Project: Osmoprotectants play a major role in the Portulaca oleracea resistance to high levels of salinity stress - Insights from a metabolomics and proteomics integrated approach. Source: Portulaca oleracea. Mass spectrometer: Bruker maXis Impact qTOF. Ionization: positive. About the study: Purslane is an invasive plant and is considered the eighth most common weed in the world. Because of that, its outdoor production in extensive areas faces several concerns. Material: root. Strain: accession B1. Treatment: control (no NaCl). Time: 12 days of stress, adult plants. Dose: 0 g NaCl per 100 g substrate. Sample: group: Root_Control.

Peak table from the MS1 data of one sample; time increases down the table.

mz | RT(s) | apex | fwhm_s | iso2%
327.0 | 517 | 1.4e3 | 10 | -
925.7 | 517 | 9.9e2 | 17 | -
603.8 | 517 | 8.5e2 | 4 | -
345.1 | 518 | 1.2e3 | 26 | -
778.6 | 518 | 8.2e2 | 2 | -
388.2 | 518 | 8.2e2 | 5 | -
839.1 | 518 | 8.2e2 | 9 | -
293.2 | 519 | 1.2e3 | 7 | -
836.6 | 519 | 8.2e2 | 17 | -
378.9 | 520 | 8.9e2 | 8 | -
307.2 | 521 | 2.3e3 | 13 | -
327.2 | 521 | 1.6e3 | 3 | -
430.9 | 521 | 1.1e3 | 10 | -
751.5 | 521 | 1.0e3 | 38 | -
492.9 | 522 | 8.7e2 | 4 | -
720.2 | 523 | 1.7e3 | 3 | -
362.9 | 523 | 1.1e3 | 14 | -
868.1 | 523 | 9.4e2 | 7 | -
297.2 | 523 | 8.2e2 | 3 | -
307.2 | 523 | 2.3e3 | 2 | -
327.2 | 524 | 1.4e3 | 3 | -
983.7 | 524 | 8.3e2 | 11 | -
839.1 | 524 | 8.3e2 | 7 | -
406.3 | 525 | 8.9e2 | 3 | -
294.9 | 527 | 2.5e3 | 6 | -
354.3 | 527 | 1.0e3 | 14 | -
431.2 | 527 | 9.6e2 | 23 | -
327.2 | 529 | 1.6e3 | 6 | -
301.1 | 529 | 1.4e3 | 10 | -
307.2 | 530 | 2.2e3 | 3 | -
299.9 | 530 | 9.5e2 | 5 | -
855.6 | 530 | 9.0e2 | 38 | -
327.2 | 532 | 1.4e3 | 2 | -
739.5 | 532 | 1.2e3 | 44 | -
436.3 | 532 | 1.2e3 | 99 | -
778.2 | 532 | 1.2e3 | 7 | -
461.4 | 532 | 1.0e3 | 31 | -
353.3 | 532 | 1.0e3 | 31 | -
492.9 | 532 | 9.0e2 | 6 | -
681.5 | 533 | 1.4e3 | 83 | -
388.2 | 533 | 1.2e3 | 14 | -
1522.0 | 533 | 9.1e2 | 4 | -
894.7 | 533 | 8.7e2 | 4 | -
362.9 | 533 | 1.4e3 | 7 | -
797.6 | 533 | 1.1e3 | 5 | -
327.1 | 534 | 1.4e3 | 5 | -
642.8 | 534 | 1.0e3 | 3 | -
489.8 | 535 | 9.9e2 | 13 | -
816.9 | 535 | 9.6e2 | 35 | -
661.8 | 535 | 9.0e2 | 10 | -
339.3 | 535 | 1.1e3 | 43 | -
835.9 | 535 | 8.2e2 | 5 | -
307.2 | 536 | 2.5e3 | 8 | -
894.3 | 536 | 9.2e2 | 2 | -
300.2 | 536 | 8.8e2 | 5 | -
331.9 | 536 | 8.6e2 | 6 | -
1013.2 | 536 | 9.0e2 | 13 | -
1012.7 | 537 | 9.6e2 | 13 | -
797.2 | 537 | 8.4e2 | 8 | -
471.8 | 537 | 1.7e3 | 5 | -
453.8 | 537 | 1.6e3 | 5 | -
722.5 | 537 | 1.0e3 | 7 | -
505.9 | 539 | 1.3e3 | 173 | -
336.9 | 539 | 8.2e2 | 4 | -
371.3 | 539 | 2.3e3 | 2 | -
720.2 | 539 | 9.7e2 | 5 | -
461.4 | 540 | 1.0e3 | 18 | -
839.1 | 540 | 9.1e2 | 11 | -
285.0 | 540 | 1.9e3 | 19 | -
362.9 | 541 | 1.8e3 | 8 | -
327.2 | 541 | 1.4e3 | 6 | -
397.3 | 541 | 1.1e3 | 7 | -
836.3 | 541 | 8.4e2 | 5 | -
797.6 | 541 | 8.3e2 | 11 | -
797.9 | 541 | 8.2e2 | 17 | -
720.5 | 542 | 9.0e2 | 4 | -
739.2 | 542 | 8.5e2 | 4 | -
307.2 | 542 | 2.0e3 | 4 | -
758.9 | 542 | 9.4e2 | 7 | -
301.1 | 543 | 1.4e3 | 4 | -
354.3 | 543 | 8.6e2 | 7 | -
388.2 | 543 | 8.9e2 | 3 | -
458.3 | 543 | 8.2e2 | 7 | -
778.2 | 544 | 1.0e3 | 7 | -
297.2 | 544 | 8.6e2 | 10 | -
327.2 | 544 | 1.7e3 | 4 | -
523.9 | 544 | 1.0e3 | 25 | -
913.7 | 544 | 8.7e2 | 7 | -
307.2 | 545 | 2.0e3 | 3 | -
388.2 | 545 | 1.1e3 | 3 | -
482.4 | 545 | 9.8e2 | 97 | -
642.8 | 545 | 8.4e2 | 9 | -
301.1 | 546 | 1.5e3 | 5 | -
762.6 | 547 | 1.2e3 | 15 | -
339.3 | 547 | 1.1e3 | 43 | -
406.3 | 547 | 8.8e2 | 14 | -
307.2 | 548 | 2.0e3 | 2 | -
301.1 | 548 | 1.6e3 | 13 | -
955.2 | 548 | 8.7e2 | 13 | -
894.3 | 549 | 9.4e2 | 11 | -
758.9 | 549 | 9.2e2 | 4 | -
984.7 | 549 | 8.8e2 | 9 | -
430.9 | 549 | 8.7e2 | 5 | -
327.2 | 549 | 1.4e3 | 6 | -
700.8 | 549 | 8.7e2 | 37 | -
952.4 | 550 | 1.2e3 | 3 | -
388.2 | 550 | 1.0e3 | 19 | -
719.8 | 550 | 8.7e2 | 7 | -
623.1 | 550 | 8.7e2 | 10 | -
838.6 | 550 | 8.4e2 | 11 | -
875.6 | 550 | 8.2e2 | 14 | -
809.6 | 551 | 1.1e3 | 9 | -
681.8 | 551 | 9.3e2 | 3 | -
307.1 | 551 | 2.4e3 | 3 | -
720.2 | 551 | 9.6e2 | 8 | -
684.2 | 551 | 8.1e2 | 4 | -
926.2 | 552 | 1.2e3 | 2 | -
722.5 | 552 | 8.6e2 | 16 | -
327.2 | 552 | 1.5e3 | 3 | -
780.6 | 552 | 9.9e2 | 24 | -
664.5 | 552 | 9.5e2 | 28 | -
430.9 | 553 | 9.6e2 | 4 | -
855.9 | 553 | 8.5e2 | 5 | -
1222.0 | 553 | 1.8e3 | 39 | -
362.9 | 553 | 1.5e3 | 10 | -
378.9 | 553 | 9.5e2 | 56 | -
983.7 | 553 | 9.2e2 | 5 | -
897.1 | 553 | 8.8e2 | 36 | -
762.6 | 554 | 1.0e3 | 12 | -
549.4 | 554 | 9.2e2 | 3 | -
739.5 | 554 | 1.1e3 | 7 | -
486.3 | 555 | 1.0e3 | 50 | -
327.2 | 556 | 2.0e3 | 2 | -
285.0 | 556 | 1.8e3 | 17 | -
984.2 | 556 | 9.5e2 | 7 | -
323.1 | 556 | 2.4e3 | 8 | -
751.5 | 557 | 8.8e2 | 22 | -
1013.2 | 557 | 8.6e2 | 15 | -
431.2 | 558 | 8.2e2 | 7 | -
327.2 | 559 | 1.6e3 | 7 | -
719.8 | 559 | 9.7e2 | 6 | -
461.4 | 559 | 8.2e2 | 8 | -
778.2 | 559 | 9.5e2 | 14 | -
894.6 | 559 | 9.2e2 | 5 | -
759.2 | 560 | 1.1e3 | 71 | -
430.9 | 560 | 1.1e3 | 9 | -
549.4 | 560 | 9.5e2 | 6 | -
425.4 | 560 | 8.4e2 | 2 | -
550.6 | 561 | 9.7e2 | 7 | -
809.6 | 561 | 8.6e2 | 9 | -
838.6 | 561 | 8.9e2 | 12 | -
307.2 | 562 | 2.5e3 | 2 | -
345.1 | 562 | 1.3e3 | 37 | -
675.6 | 562 | 9.8e2 | 5 | -
301.1 | 563 | 1.6e3 | 16 | -
327.2 | 563 | 1.6e3 | 6 | -
344.2 | 563 | 1.0e3 | 11 | -
354.3 | 564 | 1.1e3 | 15 | -
739.5 | 564 | 1.0e3 | 43 | -
293.2 | 565 | 1.3e3 | 45 | -
700.8 | 565 | 1.1e3 | 3 | -
307.2 | 566 | 2.4e3 | 8 | -
923.0 | 566 | 1.2e3 | 20 | -
362.9 | 566 | 1.5e3 | 13 | -
293.2 | 566 | 1.3e3 | 4 | -
653.6 | 566 | 1.1e3 | 13 | -
489.8 | 566 | 9.6e2 | 7 | -
391.3 | 566 | 9.6e2 | 4 | -
894.3 | 566 | 9.0e2 | 9 | -
797.6 | 567 | 9.4e2 | 38 | -
461.4 | 567 | 8.2e2 | 6 | -
670.6 | 567 | 1.5e3 | 14 | -
810.1 | 567 | 9.2e2 | 12 | -
758.2 | 567 | 8.2e2 | 8 | -
425.4 | 568 | 9.3e2 | 7 | -
407.4 | 568 | 8.5e2 | 3 | -
839.1 | 569 | 1.0e3 | 22 | -
430.9 | 569 | 8.2e2 | 11 | -
353.3 | 570 | 8.8e2 | 11 | -
431.2 | 570 | 8.2e2 | 3 | -
425.4 | 570 | 1.1e3 | 8 | -
509.8 | 570 | 9.5e2 | 16 | -
327.2 | 571 | 1.3e3 | 6 | -
954.7 | 571 | 8.9e2 | 32 | -
442.5 | 571 | 2.1e3 | 9 | -
816.9 | 571 | 9.4e2 | 11 | -
438.4 | 572 | 8.4e2 | 24 | -
362.9 | 572 | 1.2e3 | 2 | -
739.9 | 572 | 1.0e3 | 7 | -
327.2 | 573 | 1.6e3 | 4 | -
855.3 | 573 | 8.5e2 | 4 | -
897.1 | 573 | 8.3e2 | 15 | -
425.4 | 573 | 1.7e3 | 6 | -
436.5 | 574 | 1.5e3 | 23 | -
781.1 | 574 | 8.6e2 | 6 | -
463.4 | 574 | 9.2e2 | 13 | -
362.9 | 575 | 1.3e3 | 3 | -
473.8 | 575 | 9.0e2 | 25 | -
448.4 | 575 | 9.6e2 | 14 | -
836.3 | 575 | 8.9e2 | 11 | -
925.7 | 575 | 8.7e2 | 13 | -
324.2 | 576 | 9.8e2 | 56 | -
344.2 | 576 | 9.2e2 | 4 | -
664.5 | 576 | 8.7e2 | 13 | -
301.1 | 576 | 1.4e3 | 6 | -
923.0 | 576 | 1.1e3 | 67 | -
758.9 | 576 | 1.1e3 | 25 | -
623.0 | 576 | 9.2e2 | 7 | -
365.4 | 577 | 2.1e3 | 14 | -
722.5 | 577 | 9.8e2 | 6 | -
926.2 | 577 | 9.4e2 | 17 | -
307.2 | 577 | 2.2e3 | 5 | -
719.9 | 577 | 8.3e2 | 18 | -
523.9 | 578 | 9.3e2 | 27 | -
489.8 | 578 | 8.5e2 | 6 | -
778.2 | 578 | 1.0e3 | 30 | -
430.9 | 579 | 1.0e3 | 10 | -
816.9 | 579 | 8.3e2 | 17 | -
461.4 | 579 | 8.7e2 | 38 | -
327.2 | 580 | 1.6e3 | 5 | -
507.5 | 580 | 1.1e3 | 13 | -
896.6 | 580 | 1.0e3 | 13 | -
492.5 | 580 | 9.4e2 | 26 | -
359.3 | 580 | 9.0e2 | 6 | -
452.5 | 580 | 1.6e3 | 2 | -
339.3 | 580 | 9.6e2 | 38 | -
778.6 | 580 | 8.3e2 | 9 | -
307.2 | 581 | 2.0e3 | 4 | -
817.3 | 581 | 8.4e2 | 8 | -
700.5 | 581 | 8.2e2 | 6 | -
301.1 | 582 | 1.9e3 | 5 | -
297.9 | 583 | 8.7e2 | 12 | -
327.2 | 583 | 1.7e3 | 4 | -
363.0 | 584 | 1.5e3 | 15 | -
867.6 | 584 | 9.2e2 | 11 | -
797.9 | 584 | 8.1e2 | 18 | -
388.2 | 585 | 1.1e3 | 19 | -
971.7 | 585 | 1.0e3 | 5 | -
430.9 | 585 | 9.9e2 | 7 | -
550.6 | 585 | 9.0e2 | 3 | -
452.4 | 585 | 8.5e2 | 4 | -
875.0 | 586 | 8.5e2 | 5 | -
491.5 | 587 | 2.0e3 | 20 | -
297.2 | 587 | 1.0e3 | 4 | -
315.2 | 587 | 8.4e2 | 8 | -
327.2 | 589 | 1.5e3 | 6 | -
862.7 | 589 | 1.2e3 | 16 | -
623.0 | 589 | 1.0e3 | 2 | -
758.2 | 589 | 8.9e2 | 10 | -
367.1 | 589 | 1.2e3 | 13 | -
452.5 | 589 | 1.1e3 | 8 | -
301.1 | 590 | 1.1e3 | 8 | -
526.4 | 590 | 9.0e2 | 3 | -
810.1 | 590 | 8.1e2 | 5 | -
430.9 | 591 | 1.3e3 | 4 | -
327.2 | 592 | 1.8e3 | 3 | -
623.5 | 592 | 1.5e3 | 4 | -
856.7 | 592 | 1.0e3 | 13 | -
897.1 | 592 | 9.6e2 | 21 | -
1042.2 | 592 | 8.4e2 | 27 | -
353.3 | 593 | 1.1e3 | 5 | -
814.7 | 593 | 9.6e2 | 12 | -
301.1 | 593 | 1.6e3 | 6 | -
473.8 | 594 | 8.4e2 | 19 | -
877.6 | 594 | 1.6e3 | 15 | -
378.9 | 594 | 1.2e3 | 20 | -
781.1 | 594 | 8.6e2 | 12 | -
836.6 | 595 | 1.1e3 | 20 | -
353.3 | 595 | 1.0e3 | 9 | -
819.6 | 595 | 9.3e2 | 5 | -
388.2 | 595 | 8.8e2 | 16 | -
489.8 | 595 | 9.4e2 | 4 | -
495.8 | 595 | 8.3e2 | 5 | -
381.3 | 596 | 2.1e3 | 20 | -
861.7 | 596 | 1.7e3 | 17 | -
344.2 | 596 | 1.1e3 | 14 | -
984.2 | 596 | 9.8e2 | 20 | -
1013.2 | 596 | 8.3e2 | 4 | -
639.5 | 596 | 1.7e3 | 18 | -
838.6 | 596 | 1.0e3 | 37 | -
894.3 | 596 | 9.4e2 | 5 | -
430.9 | 596 | 9.0e2 | 10 | -
835.6 | 597 | 9.1e2 | 13 | -
637.5 | 597 | 1.2e3 | 12 | -
954.7 | 598 | 1.0e3 | 12 | -
327.2 | 598 | 1.5e3 | 6 | -
722.5 | 598 | 9.1e2 | 11 | -
436.5 | 598 | 9.1e2 | 16 | -
307.2 | 599 | 2.3e3 | 2 | -
285.0 | 600 | 1.9e3 | 10 | -
624.5 | 600 | 1.7e3 | 16 | -
640.5 | 600 | 1.1e3 | 11 | -
720.2 | 600 | 1.1e3 | 37 | -
424.4 | 600 | 8.5e2 | 15 | -
1522.0 | 600 | 8.1e2 | 13 | -
758.9 | 600 | 1.0e3 | 41 | -
588.5 | 600 | 1.0e3 | 5 | -
896.6 | 600 | 8.4e2 | 14 | -
301.1 | 601 | 1.3e3 | 4 | -
595.5 | 601 | 1.2e3 | 6 | -
473.8 | 601 | 8.4e2 | 19 | -
495.8 | 601 | 8.4e2 | 4 | -
926.2 | 602 | 9.5e2 | 3 | -
362.9 | 602 | 1.3e3 | 4 | -
836.3 | 602 | 9.7e2 | 22 | -
301.1 | 603 | 1.3e3 | 4 | -
354.3 | 603 | 1.1e3 | 8 | -
595.5 | 603 | 1.0e3 | 2 | -
638.5 | 603 | 8.5e2 | 5 | -
307.2 | 604 | 2.1e3 | 7 | -
293.2 | 604 | 1.4e3 | 43 | -
797.9 | 604 | 9.2e2 | 7 | -
596.5 | 604 | 9.1e2 | 12 | -
301.1 | 604 | 1.4e3 | 7 | -
778.2 | 604 | 8.1e2 | 3 | -
637.4 | 605 | 1.1e3 | 6 | -
489.8 | 605 | 1.0e3 | 8 | -
588.5 | 605 | 1.2e3 | 13 | -
591.6 | 606 | 1.4e3 | 17 | -
523.9 | 606 | 8.2e2 | 21 | -
855.6 | 606 | 9.4e2 | 12 | -
611.5 | 607 | 2.1e3 | 15 | -
353.3 | 607 | 8.6e2 | 12 | -
289.2 | 607 | 2.6e3 | 169 | -
595.5 | 607 | 1.9e3 | 7 | -
625.5 | 607 | 9.8e2 | 16 | -
285.0 | 608 | 1.8e3 | 15 | -
868.1 | 608 | 9.0e2 | 27 | -
587.5 | 608 | 2.5e3 | 13 | -
894.3 | 608 | 1.0e3 | 7 | -
609.5 | 608 | 1.0e3 | 15 | -
297.2 | 608 | 9.5e2 | 11 | -
362.9 | 609 | 1.3e3 | 7 | -
612.5 | 609 | 1.3e3 | 6 | -
359.3 | 609 | 1.2e3 | 8 | -
430.9 | 609 | 1.0e3 | 7 | -
839.1 | 610 | 8.6e2 | 12 | -
954.7 | 610 | 9.0e2 | 11 | -
378.9 | 610 | 8.6e2 | 7 | -
323.1 | 611 | 2.4e3 | 3 | -
739.9 | 611 | 9.0e2 | 2 | -
816.9 | 611 | 8.2e2 | 9 | -
307.2 | 611 | 2.4e3 | 2 | -
327.1 | 611 | 1.3e3 | 14 | -
301.1 | 612 | 1.8e3 | 6 | -
759.2 | 612 | 1.3e3 | 29 | -
327.2 | 613 | 1.5e3 | 5 | -
797.9 | 613 | 9.5e2 | 9 | -
354.3 | 613 | 8.5e2 | 5 | -
308.2 | 613 | 8.1e2 | 10 | -
471.8 | 613 | 1.4e3 | 26 | -
797.6 | 613 | 1.1e3 | 16 | -
430.9 | 613 | 9.5e2 | 8 | -
549.4 | 613 | 9.2e2 | 21 | -
362.9 | 614 | 1.5e3 | 11 | -
468.4 | 614 | 9.4e2 | 12 | -
809.6 | 614 | 9.2e2 | 46 | -
620.6 | 614 | 1.0e3 | 19 | -
681.5 | 615 | 1.0e3 | 2 | -
473.8 | 615 | 1.0e3 | 36 | -
301.1 | 615 | 1.8e3 | 5 | -
762.6 | 615 | 8.8e2 | 9 | -
823.6 | 616 | 1.4e3 | 16 | -
719.9 | 616 | 9.9e2 | 8 | -
297.2 | 616 | 9.1e2 | 3 | -
1012.7 | 616 | 8.2e2 | 3 | -
339.3 | 616 | 1.2e3 | 11 | -
984.2 | 616 | 9.3e2 | 6 | -
867.6 | 617 | 9.0e2 | 20 | -
839.6 | 617 | 1.6e3 | 16 | -
327.2 | 617 | 1.5e3 | 10 | -
642.8 | 617 | 8.2e2 | 4 | -
620.6 | 618 | 1.0e3 | 19 | -
810.1 | 618 | 8.1e2 | 5 | -
602.5 | 618 | 9.9e2 | 7 | -
739.5 | 618 | 9.8e2 | 15 | -
835.6 | 619 | 1.1e3 | 18 | -
388.2 | 620 | 1.1e3 | 32 | -
851.6 | 620 | 9.7e2 | 14 | -
758.5 | 620 | 9.0e2 | 2 | -
778.2 | 620 | 8.2e2 | 9 | -
856.0 | 620 | 8.7e2 | 10 | -
819.7 | 621 | 9.8e2 | 4 | -
362.9 | 621 | 1.0e3 | 3 | -
840.6 | 621 | 9.4e2 | 13 | -
397.3 | 622 | 9.1e2 | 5 | -
353.3 | 622 | 8.4e2 | 16 | -
810.1 | 622 | 8.4e2 | 2 | -
955.2 | 622 | 8.4e2 | 9 | -
308.2 | 622 | 8.5e2 | 14 | -
824.6 | 623 | 1.2e3 | 7 | -
362.9 | 623 | 1.7e3 | 5 | -
896.6 | 624 | 8.3e2 | 11 | -
797.2 | 625 | 8.4e2 | 8 | -
307.2 | 625 | 2.1e3 | 6 | -
301.1 | 625 | 1.6e3 | 6 | -
839.1 | 625 | 9.0e2 | 17 | -
285.0 | 626 | 1.6e3 | 4 | -
818.7 | 626 | 9.8e2 | 18 | -
329.2 | 626 | 2.2e3 | 135 | -
